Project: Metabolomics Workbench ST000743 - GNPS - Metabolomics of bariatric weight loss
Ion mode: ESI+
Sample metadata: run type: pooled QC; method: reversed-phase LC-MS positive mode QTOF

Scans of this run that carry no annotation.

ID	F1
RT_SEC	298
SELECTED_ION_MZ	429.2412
137.1002:3
165.0900:94
179.1113:5
205.1250:8
410.9226:4
429.2450:100
$$$$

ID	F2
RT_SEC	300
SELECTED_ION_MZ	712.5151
59.0633:100
88.1120:94
695.4483:90
$$$$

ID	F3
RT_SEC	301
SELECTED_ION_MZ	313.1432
65.0400:5
91.0552:65
149.0232:100
193.1659:2
199.1674:5
205.0837:29
212.1585:5
239.0641:5
296.1883:12
313.1408:57
$$$$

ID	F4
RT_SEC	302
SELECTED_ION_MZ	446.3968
139.0720:6
140.0822:4
164.1048:5
165.0565:2
165.0910:38
179.1072:3
193.0834:3
194.0868:3
202.1214:2
217.1149:3
289.2900:4
290.2894:6
307.2976:6
308.3063:5
418.3688:2
418.3972:4
428.3906:100
429.3701:30
$$$$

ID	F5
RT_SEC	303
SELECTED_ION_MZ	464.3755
74.0975:27
167.0419:3
446.3967:8
447.1067:7
447.1380:4
447.3783:5
464.3781:100
$$$$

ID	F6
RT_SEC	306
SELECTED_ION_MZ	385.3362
59.0599:7
88.1168:9
129.0584:8
236.2348:4
236.9991:11
303.1507:16
340.0246:13
355.7372:44
364.7373:100
368.3696:14
385.3357:50
$$$$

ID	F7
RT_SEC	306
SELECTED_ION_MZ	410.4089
59.0631:63
132.1350:43
149.0114:23
149.0272:85
150.0257:95
151.0262:15
161.1331:8
168.0378:16
393.2870:100
393.3778:50
$$$$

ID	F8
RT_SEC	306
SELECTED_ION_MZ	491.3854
59.0621:39
100.1086:5
101.0740:2
101.1064:5
357.3009:2
357.3174:1
418.2443:5
459.3846:6
489.7949:2
491.3911:100
$$$$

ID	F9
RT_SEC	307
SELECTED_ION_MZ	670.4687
119.0852:23
135.0777:8
239.2385:26
385.2971:42
501.3659:27
519.3688:65
519.3964:7
551.3644:3
635.5081:18
653.3851:9
653.4152:4
653.4490:100
653.4823:18
653.5081:21
670.4662:82
$$$$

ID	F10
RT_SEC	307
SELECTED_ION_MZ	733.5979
184.0730:24
675.5461:100
733.6000:20
$$$$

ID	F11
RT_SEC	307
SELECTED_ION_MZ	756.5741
184.0718:12
186.0737:3
313.2850:3
514.4700:13
515.4747:12
545.5021:29
545.5435:3
573.5040:5
597.5013:3
638.4434:3
638.4594:3
639.4587:31
639.4822:7
697.5190:21
697.5627:11
698.5293:100
726.5241:3
738.5898:4
$$$$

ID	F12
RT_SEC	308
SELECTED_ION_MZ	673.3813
184.0738:57
496.3250:15
615.1934:100
655.5341:43
$$$$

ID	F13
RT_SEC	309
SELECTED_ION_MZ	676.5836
124.9997:3
184.0730:100
185.0759:25
658.5389:6
674.3952:2
$$$$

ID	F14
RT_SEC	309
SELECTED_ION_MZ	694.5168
474.4630:4
492.4754:5
579.5355:91
664.9743:4
664.9960:4
694.5208:100
$$$$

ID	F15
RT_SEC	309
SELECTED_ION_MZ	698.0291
146.9802:2
474.4645:2
514.4575:66
515.4678:12
638.4554:100
639.4584:23
698.0321:12
$$$$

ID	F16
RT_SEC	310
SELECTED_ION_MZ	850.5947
184.0732:12
667.5269:2
667.5445:2
791.5226:2
832.5906:73
850.5988:100
$$$$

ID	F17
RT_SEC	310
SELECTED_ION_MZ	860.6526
184.0730:17
413.2726:5
518.4930:3
599.5029:3
600.5015:7
677.5212:4
697.5419:5
716.4538:3
784.5908:100
784.6553:3
800.4904:3
801.5101:4
802.6004:88
804.5198:3
842.5823:4
842.6146:5
860.6630:36
$$$$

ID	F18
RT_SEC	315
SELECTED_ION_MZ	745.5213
184.0730:6
219.1739:19
220.1783:9
632.3406:2
633.3411:9
642.4293:17
687.5403:8
689.4037:14
709.5500:3
713.4910:100
$$$$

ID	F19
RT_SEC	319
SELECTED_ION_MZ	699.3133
146.9791:5
184.0732:41
364.1743:12
515.4594:10
516.4522:5
516.4730:48
516.4936:10
579.5270:31
595.1794:10
601.4991:16
601.5406:5
639.1505:32
639.4451:27
640.4473:56
640.4797:100
664.4690:11
675.5295:16
681.5737:44
$$$$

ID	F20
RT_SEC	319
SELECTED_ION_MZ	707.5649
317.1180:1
429.2315:1
494.4897:2
500.4847:2
524.5089:11
648.4963:19
707.5671:100
$$$$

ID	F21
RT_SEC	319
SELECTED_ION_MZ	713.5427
184.0741:100
435.3419:8
518.4850:8
530.4869:14
540.4748:18
654.4274:12
654.4726:11
664.4744:37
665.4589:14
666.4752:13
695.5576:9
701.5565:61
701.6074:11
702.5505:83
702.5962:18
703.4835:7
703.5574:10
703.5820:25
$$$$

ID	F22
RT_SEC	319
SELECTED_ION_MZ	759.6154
184.0727:18
701.5618:100
759.6132:21
$$$$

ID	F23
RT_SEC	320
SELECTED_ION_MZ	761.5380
184.0727:17
185.0758:5
186.0776:3
219.1700:3
540.4930:4
602.5518:3
664.4443:5
701.9792:3
702.5582:12
702.5863:3
703.5623:100
723.5395:12
731.5223:11
744.4656:4
761.5438:48
$$$$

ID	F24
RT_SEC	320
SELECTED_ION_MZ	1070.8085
622.3597:1
680.4116:2
720.5496:3
723.5414:11
724.5505:8
1010.5046:3
1070.8134:100
$$$$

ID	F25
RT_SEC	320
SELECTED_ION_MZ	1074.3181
540.4835:10
541.4793:6
664.4543:11
664.4870:8
665.4488:3
665.4749:6
723.5393:83
724.5436:64
725.5385:2
725.5660:2
1014.4342:4
1074.3201:100
$$$$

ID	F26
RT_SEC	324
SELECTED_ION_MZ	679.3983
59.0624:38
184.0728:100
185.0753:30
186.0767:11
621.3551:10
$$$$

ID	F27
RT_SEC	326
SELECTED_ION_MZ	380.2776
60.0841:2
102.1282:100
149.0208:5
279.1622:4
298.3099:8
363.3066:8
380.2749:26
$$$$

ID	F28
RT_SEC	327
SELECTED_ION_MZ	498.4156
165.0913:77
193.0867:23
211.0934:37
270.2428:15
288.2570:3
298.2727:5
298.2815:9
344.9352:3
372.9753:5
417.3600:4
449.3981:8
463.3812:100
463.4558:5
463.4739:3
481.3841:3
481.4005:3
481.4293:6
498.4196:79
$$$$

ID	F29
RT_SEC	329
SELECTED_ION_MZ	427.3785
55.0553:4
69.0678:3
71.0884:6
105.0297:5
107.0820:2
109.1011:2
121.1056:14
139.1137:25
165.0876:7
185.1172:78
185.1309:10
203.1289:7
297.2404:41
315.2311:12
315.2725:9
367.3487:19
410.3907:53
427.3814:100
$$$$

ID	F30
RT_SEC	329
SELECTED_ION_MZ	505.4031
59.0621:24
121.1058:1
219.1850:2
445.2283:5
470.3695:16
505.4072:100
$$$$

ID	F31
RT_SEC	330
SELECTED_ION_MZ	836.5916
165.0899:2
184.0735:12
429.3791:4
776.5043:3
778.4742:2
778.5389:100
818.6077:4
836.5923:53
$$$$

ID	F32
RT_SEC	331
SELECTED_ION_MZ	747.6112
184.0726:31
301.1417:2
469.3297:3
671.5518:2
689.5582:100
729.5919:2
747.6022:88
$$$$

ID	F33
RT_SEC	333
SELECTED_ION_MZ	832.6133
184.0736:21
506.2635:3
534.2530:3
550.3475:3
575.3060:4
636.4286:3
647.4542:5
647.4839:3
649.4903:4
687.4728:3
687.4933:3
695.3820:3
731.5477:6
750.5645:6
773.4990:3
773.5303:3
774.5673:100
815.4577:7
$$$$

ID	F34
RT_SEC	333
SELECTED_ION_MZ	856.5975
71.0633:3
184.0742:7
633.4272:1
673.4964:1
712.4963:1
738.5388:1
749.5538:2
754.5407:1
755.5487:5
777.5529:1
796.4808:2
796.5257:3
796.5549:1
798.5652:19
838.6251:10
839.5786:1
853.8358:1
856.5948:100
$$$$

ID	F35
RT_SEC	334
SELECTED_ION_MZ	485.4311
59.0629:20
123.0771:1
140.1508:1
271.2985:4
425.3252:1
450.4293:6
468.3912:5
468.4310:7
485.4374:100
$$$$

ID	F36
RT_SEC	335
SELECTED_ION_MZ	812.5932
184.0723:11
752.5193:2
754.5376:100
794.6058:5
812.5952:45
$$$$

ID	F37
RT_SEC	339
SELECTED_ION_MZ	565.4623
59.0624:28
177.0799:9
177.1024:9
429.3685:66
489.3901:100
509.1722:10
547.4516:5
550.4278:15
$$$$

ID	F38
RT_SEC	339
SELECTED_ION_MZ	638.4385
88.1137:5
223.0476:3
241.1921:2
271.2013:4
279.1141:2
335.1732:4
453.1204:5
509.1867:20
565.2473:13
621.3043:100
638.4369:22
$$$$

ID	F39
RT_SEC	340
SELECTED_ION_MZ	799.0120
124.9978:38
149.0284:10
184.0745:80
391.2757:33
391.2928:100
737.5746:69
$$$$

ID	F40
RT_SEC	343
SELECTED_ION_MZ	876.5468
184.0722:1
486.4134:1
599.5007:1
671.5027:1
693.4896:11
756.5497:1
758.5710:1
778.5367:3
794.5247:1
817.4868:11
858.5983:1
876.5535:100
$$$$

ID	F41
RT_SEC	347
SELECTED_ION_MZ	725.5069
542.4927:55
666.4866:100
$$$$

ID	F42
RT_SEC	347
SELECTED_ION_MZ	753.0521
184.0731:35
524.3040:5
542.4925:16
619.4529:5
619.4809:8
666.4823:19
666.5330:3
703.5787:71
723.0570:4
725.5582:100
726.5515:3
726.5775:4
727.5494:3
743.4590:11
743.4937:3
753.0497:31
$$$$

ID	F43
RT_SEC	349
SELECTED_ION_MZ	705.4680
125.0002:4
184.0736:100
185.0767:52
186.0780:25
687.5732:10
703.3292:5
$$$$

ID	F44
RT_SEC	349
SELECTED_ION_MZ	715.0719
184.0733:39
185.0741:3
502.4935:4
542.4943:18
543.4963:14
666.4871:30
667.4852:27
667.5263:2
703.5801:100
704.5640:32
704.5926:63
715.0630:34
$$$$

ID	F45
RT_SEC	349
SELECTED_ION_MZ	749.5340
500.3118:28
502.5083:28
573.4767:10
573.5020:40
577.5047:100
577.5303:20
722.5429:50
725.5673:22
729.5457:22
$$$$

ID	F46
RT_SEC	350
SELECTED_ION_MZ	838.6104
184.0731:10
780.5563:100
838.6097:23
$$$$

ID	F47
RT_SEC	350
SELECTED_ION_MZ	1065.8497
184.0725:11
542.4827:2
666.4731:5
666.5045:4
703.5732:100
703.6258:2
725.5558:65
1065.8411:47
$$$$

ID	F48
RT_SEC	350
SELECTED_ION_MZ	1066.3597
184.0739:15
542.4869:5
666.4633:2
666.4865:5
667.4892:2
703.5748:100
704.5801:49
725.5585:65
726.5636:30
1066.3508:76
$$$$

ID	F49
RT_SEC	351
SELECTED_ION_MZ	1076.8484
666.4845:16
725.5566:100
806.5795:7
1076.8402:90
$$$$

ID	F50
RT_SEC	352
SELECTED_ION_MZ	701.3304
125.0029:2
184.0741:100
521.5099:3
521.5279:3
550.4343:2
683.5475:4
683.5718:6
$$$$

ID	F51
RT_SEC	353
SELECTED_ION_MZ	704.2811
125.0000:4
184.0735:100
185.0766:26
686.5695:7
702.3375:3
$$$$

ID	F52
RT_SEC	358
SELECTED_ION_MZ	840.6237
184.0737:10
782.5728:100
840.6240:22
$$$$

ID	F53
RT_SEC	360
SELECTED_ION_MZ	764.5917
184.0725:14
337.2738:9
579.5373:6
623.5048:100
706.5393:40
$$$$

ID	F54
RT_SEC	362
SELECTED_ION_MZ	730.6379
124.9998:3
184.0731:100
185.0761:23
712.5831:7
728.2585:3
$$$$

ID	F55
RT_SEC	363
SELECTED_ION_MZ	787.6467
184.0742:22
604.5417:7
668.4998:2
727.5695:8
728.4551:5
728.4952:3
729.5930:100
745.5814:3
$$$$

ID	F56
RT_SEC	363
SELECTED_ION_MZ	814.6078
184.0733:22
629.5447:8
673.5238:5
754.5270:4
756.5544:100
806.5733:5
$$$$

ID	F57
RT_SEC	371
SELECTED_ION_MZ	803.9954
86.0985:2
125.0027:3
146.9802:6
184.0728:72
185.0761:6
313.2798:3
599.5137:5
621.4860:89
745.4786:100
758.5345:7
758.5694:24
758.6144:5
782.5744:68
783.5697:55
784.5580:2
784.5883:24
801.9716:5
801.9994:3
$$$$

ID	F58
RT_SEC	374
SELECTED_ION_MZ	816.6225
184.0739:12
758.5726:100
816.6206:27
$$$$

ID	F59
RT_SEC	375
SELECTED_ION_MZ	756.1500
184.0731:100
185.0797:6
615.5477:4
737.5787:5
$$$$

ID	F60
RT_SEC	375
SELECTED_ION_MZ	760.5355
86.0975:3
124.9994:7
184.0725:100
185.0754:57
186.0770:32
497.3439:2
758.1527:12
$$$$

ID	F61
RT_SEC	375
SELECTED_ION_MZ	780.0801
146.9821:5
184.0737:45
185.0782:6
478.3406:3
575.5087:7
597.4838:36
721.4789:40
758.5798:76
759.5706:100
760.5781:51
778.0433:2
$$$$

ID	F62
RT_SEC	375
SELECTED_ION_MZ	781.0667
146.9828:12
184.0724:25
465.2520:4
575.4938:5
575.5130:15
576.5119:8
579.5373:4
597.4871:94
598.4919:19
721.4782:100
722.4785:21
722.5132:6
758.5538:5
758.5911:4
759.5718:10
759.6064:6
760.5949:6
781.0712:13
$$$$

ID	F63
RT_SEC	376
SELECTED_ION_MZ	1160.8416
184.0735:14
597.4843:8
721.4760:5
721.5293:4
722.4869:10
745.4720:9
758.5714:76
759.5745:33
780.5580:100
780.5988:8
781.5151:5
781.5545:61
782.5684:47
783.5775:18
804.5521:46
805.5534:20
805.5917:8
1160.8408:94
$$$$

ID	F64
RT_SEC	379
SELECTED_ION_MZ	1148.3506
184.0718:4
597.4710:3
597.4980:2
721.4877:5
758.5714:67
759.5722:4
780.5508:100
781.5560:3
808.5897:9
1148.3390:44
$$$$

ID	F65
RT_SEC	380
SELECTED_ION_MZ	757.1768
125.0027:6
184.0727:100
185.0767:8
186.0741:3
$$$$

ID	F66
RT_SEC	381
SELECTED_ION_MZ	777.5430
184.0753:10
185.0802:4
478.3301:8
478.3615:2
502.3337:5
575.4910:2
575.5342:2
579.5085:3
579.5471:4
599.5054:1
649.4293:2
737.4293:2
747.5682:2
758.5631:5
769.5943:2
770.5578:3
775.0641:2
777.5523:100
$$$$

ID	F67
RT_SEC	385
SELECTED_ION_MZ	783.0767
124.9999:3
184.0734:100
185.0752:3
758.5669:7
759.5739:6
780.5554:9
781.5607:6
783.0712:4
$$$$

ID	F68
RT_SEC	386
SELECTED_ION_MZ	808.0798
124.9998:2
184.0730:100
624.5054:4
748.4973:5
784.5852:3
785.5898:3
806.0103:4
806.5676:4
808.0811:3
$$$$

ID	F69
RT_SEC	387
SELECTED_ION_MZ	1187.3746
184.0742:5
623.5125:2
747.4946:7
772.5997:2
784.5865:63
785.5872:5
806.5725:100
807.5721:4
808.5657:2
1187.3641:45
$$$$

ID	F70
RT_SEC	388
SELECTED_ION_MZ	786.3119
124.9994:4
184.0734:100
185.0762:27
186.0780:8
784.0880:3
$$$$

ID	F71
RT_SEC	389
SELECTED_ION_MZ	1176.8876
184.0710:7
759.5596:2
784.5925:100
784.7892:2
785.5894:53
786.6288:2
806.5703:2
$$$$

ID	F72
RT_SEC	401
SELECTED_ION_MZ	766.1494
184.0728:90
185.0796:4
186.0775:11
187.0823:4
526.3385:4
579.5394:9
580.5392:37
581.5436:31
625.5197:100
707.5006:11
$$$$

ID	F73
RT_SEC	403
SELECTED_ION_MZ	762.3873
125.0000:5
184.0734:100
185.0764:48
186.0779:22
760.1595:8
$$$$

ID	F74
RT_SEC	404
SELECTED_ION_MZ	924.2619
223.0589:3
266.9942:6
281.0470:8
341.0190:6
355.0727:20
371.1026:23
429.0779:8
429.0980:12
445.1177:7
582.5491:2
600.5693:3
782.5484:8
835.6151:2
836.6130:3
837.5867:4
837.6315:7
889.2221:20
924.2714:100
$$$$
